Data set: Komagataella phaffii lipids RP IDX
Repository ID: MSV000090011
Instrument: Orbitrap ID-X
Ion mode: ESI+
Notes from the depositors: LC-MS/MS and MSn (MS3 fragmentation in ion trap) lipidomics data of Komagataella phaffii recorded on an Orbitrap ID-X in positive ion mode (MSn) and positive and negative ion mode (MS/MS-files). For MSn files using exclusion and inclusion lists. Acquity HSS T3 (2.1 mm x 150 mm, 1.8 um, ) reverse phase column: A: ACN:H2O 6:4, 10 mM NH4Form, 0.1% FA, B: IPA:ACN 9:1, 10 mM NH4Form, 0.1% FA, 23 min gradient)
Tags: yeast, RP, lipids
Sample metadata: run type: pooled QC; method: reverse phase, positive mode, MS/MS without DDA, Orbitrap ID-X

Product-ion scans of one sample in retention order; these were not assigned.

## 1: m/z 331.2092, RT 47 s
strong (>30%): 80.9475 331.2091
medium (5-30%): 110.8530 174.9247
weak (<5%): 202.0777

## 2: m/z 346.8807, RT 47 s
strong (>30%): 80.9477 104.1160 278.8953
medium (5-30%): 145.1073 202.0777

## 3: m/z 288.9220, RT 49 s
strong (>30%): 90.9764 171.1380 220.9349
medium (5-30%): 104.9335 132.0994 147.1041 262.3087 274.1795 274.2127
weak (<5%): 202.0777

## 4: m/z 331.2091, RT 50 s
strong (>30%): 80.9474 331.2101
medium (5-30%): 123.9504 202.0777 249.2818

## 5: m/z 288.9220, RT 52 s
strong (>30%): 171.1377 220.9348
medium (5-30%): 57.9873 90.9764 92.0470 175.9718 220.9114

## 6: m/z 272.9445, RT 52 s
strong (>30%): 90.9763 182.1857
medium (5-30%): 202.0777

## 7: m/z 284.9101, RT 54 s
strong (>30%): 80.9476 140.0855 143.9720
medium (5-30%): 202.0777

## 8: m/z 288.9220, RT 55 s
strong (>30%): 90.9763 171.1378 220.9348
medium (5-30%): 57.0038 132.1007

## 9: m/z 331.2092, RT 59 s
strong (>30%): 80.9476 331.2103
medium (5-30%): 66.9396 120.1440 168.1877 202.0777 252.2430

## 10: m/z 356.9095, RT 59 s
strong (>30%): 80.9875 109.8688 112.0024 172.8198 173.1694 220.2554 220.9347 229.7877 260.1412 281.2835 284.0186
medium (5-30%): 202.0777

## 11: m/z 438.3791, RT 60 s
strong (>30%): 80.9475 96.0203 110.8442 239.1487
medium (5-30%): 202.0777

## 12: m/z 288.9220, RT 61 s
strong (>30%): 90.9763 171.1378 220.9347
